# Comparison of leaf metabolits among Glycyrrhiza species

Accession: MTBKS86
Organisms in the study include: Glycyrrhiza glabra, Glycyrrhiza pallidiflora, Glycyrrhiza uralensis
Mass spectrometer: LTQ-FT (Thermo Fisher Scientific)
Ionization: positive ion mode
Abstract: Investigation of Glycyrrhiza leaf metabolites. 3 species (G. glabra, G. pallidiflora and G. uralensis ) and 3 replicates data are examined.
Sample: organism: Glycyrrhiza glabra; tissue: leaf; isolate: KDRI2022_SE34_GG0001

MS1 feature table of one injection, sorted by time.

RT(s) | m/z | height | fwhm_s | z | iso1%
1275 | 448.194 | 7.7e4 | 15 | 1 | 19
1275 | 235.177 | 5.0e4 | 57 | - | -
1275 | 883.190 | 4.7e4 | 16 | 1 | 45
1275 | 883.158 | 4.2e4 | 15 | 1 | 55
1275 | 378.026 | 3.3e4 | 658 | - | -
1275 | 905.192 | 3.2e4 | 15 | 1 | 50
1275 | 379.039 | 2.7e4 | 33 | - | -
1277 | 789.210 | 1.1e5 | 12 | 1 | 30
1277 | 235.181 | 1.0e5 | 7 | - | -
1277 | 811.192 | 4.6e4 | 11 | 1 | 28
1277 | 361.112 | 3.0e4 | 9 | 1 | 24
1277 | 789.168 | 2.6e4 | 12 | 1 | 51
1281 | 361.111 | 3.8e4 | 16 | 1 | 19
1281 | 356.155 | 2.8e4 | 11 | - | -
1285 | 452.170 | 5.9e4 | 26 | 1 | 19
1285 | 380.032 | 5.1e4 | 10 | - | -
1285 | 309.998 | 4.3e4 | 36 | - | -
1285 | 374.108 | 3.0e4 | 16 | - | -
1288 | 235.181 | 1.1e5 | 75 | 1 | 15
1288 | 379.064 | 5.3e4 | 23 | 1 | 12
1288 | 377.042 | 3.1e4 | 16 | - | -
1292 | 327.108 | 2.9e4 | 15 | 1 | 27
1293 | 737.161 | 5.7e4 | 10 | 1 | 28
1293 | 380.032 | 5.0e4 | 14 | 1 | 19
1295 | 568.297 | 2.8e4 | 9 | 1 | 23
1295 | 573.252 | 2.7e4 | 10 | 1 | 32
1298 | 331.103 | 5.6e4 | 13 | 1 | 21
1303 | 324.077 | 3.8e4 | 7 | - | -
1303 | 377.042 | 3.5e4 | 9 | - | -
1306 | 346.150 | 6.5e4 | 10 | - | -
1306 | 323.071 | 3.4e4 | 21 | - | -
1306 | 909.367 | 2.8e4 | 20 | 1 | 44
1310 | 318.119 | 1.3e5 | 20 | 1 | 13
1310 | 346.150 | 1.1e5 | 10 | 1 | 13
1310 | 323.067 | 6.4e4 | 20 | - | -
1310 | 646.235 | 4.5e4 | 14 | 1 | 33
1310 | 623.133 | 4.2e4 | 17 | 1 | 19
1310 | 351.105 | 4.0e4 | 16 | 1 | 19
1310 | 924.294 | 3.8e4 | 11 | 1 | 41
1310 | 621.143 | 3.7e4 | 20 | - | -
1310 | 921.229 | 3.3e4 | 13 | 1 | 42
1310 | 639.124 | 3.1e4 | 18 | 1 | 26
1312 | 599.161 | 7.5e4 | 18 | 1 | 33
1312 | 581.150 | 5.0e4 | 14 | - | -
1312 | 651.190 | 4.5e4 | 14 | 1 | 43
1312 | 318.111 | 3.2e4 | 20 | 1 | 16
1315 | 618.203 | 9.7e4 | 17 | 1 | 37
1315 | 289.569 | 2.6e4 | 17 | - | -
1316 | 901.218 | 8.7e4 | 18 | 1 | 43
1316 | 896.263 | 8.5e4 | 18 | 1 | 43
1317 | 579.128 | 1.1e5 | 16 | 1 | 26
1317 | 380.032 | 4.7e4 | 21 | - | -
1317 | 377.042 | 3.7e4 | 19 | - | -
1317 | 459.095 | 3.3e4 | 14 | 2 | 36
1317 | 1174.320 | 3.1e4 | 11 | 1 | 58
1319 | 601.132 | 4.5e4 | 26 | 1 | 30
1319 | 1171.273 | 3.8e4 | 19 | 1 | 79
1322 | 323.075 | 8.3e4 | 9 | - | -
1322 | 374.108 | 2.8e4 | 9 | - | -
1326 | 235.181 | 9.7e4 | 10 | - | -
1326 | 429.210 | 9.3e4 | 10 | - | -
1326 | 424.254 | 8.3e4 | 11 | 1 | 21
1326 | 308.001 | 5.1e4 | 10 | 1 | 15
1326 | 357.082 | 4.2e4 | 23 | - | -
1328 | 595.166 | 7.5e4 | 16 | 1 | 34
1328 | 613.167 | 4.9e4 | 16 | 1 | 34
1328 | 379.039 | 2.6e4 | 21 | - | -
1330 | 613.152 | 7.3e4 | 16 | 1 | 28
1330 | 991.235 | 6.3e4 | 18 | 1 | 45
1330 | 308.001 | 4.7e4 | 19 | - | -
1330 | 986.279 | 3.9e4 | 18 | 1 | 51
1330 | 727.209 | 3.2e4 | 10 | 1 | 45
1330 | 635.132 | 2.6e4 | 18 | 1 | 32
1334 | 235.181 | 1.0e5 | 13 | - | -
1338 | 380.032 | 5.0e4 | 19 | - | -
1340 | 374.108 | 1.1e5 | 19 | 1 | 11
1340 | 379.064 | 1.1e5 | 23 | 1 | 18
1340 | 735.139 | 9.9e4 | 12 | 1 | 28
1340 | 730.184 | 6.0e4 | 12 | 1 | 26
1340 | 235.178 | 4.8e4 | 40 | - | -
1340 | 751.104 | 2.7e4 | 17 | 1 | 31
1344 | 883.210 | 1.1e5 | 28 | 1 | 47
1344 | 235.181 | 9.5e4 | 6 | - | -
1345 | 883.190 | 2.7e4 | 24 | 1 | 45
1348 | 467.118 | 2.5e4 | 6 | - | -
1352 | 235.181 | 9.3e4 | 25 | - | -
1352 | 317.121 | 6.8e4 | 13 | 1 | 15
1352 | 312.165 | 3.7e4 | 10 | - | -
1352 | 611.161 | 2.8e4 | 11 | 1 | 41
1354 | 380.032 | 4.5e4 | 13 | - | -
1358 | 467.119 | 5.0e4 | 15 | 1 | 25
1360 | 414.197 | 8.2e4 | 13 | - | -
1363 | 419.153 | 1.3e5 | 12 | 1 | 16
1363 | 377.042 | 3.4e4 | 26 | - | -
1363 | 426.597 | 3.2e4 | 12 | - | -
1365 | 411.199 | 7.9e4 | 10 | - | -
1365 | 406.244 | 5.3e4 | 10 | - | -
1365 | 380.032 | 5.0e4 | 36 | - | -
1365 | 308.001 | 4.1e4 | 10 | - | -
1368 | 398.202 | 3.9e4 | 10 | - | -
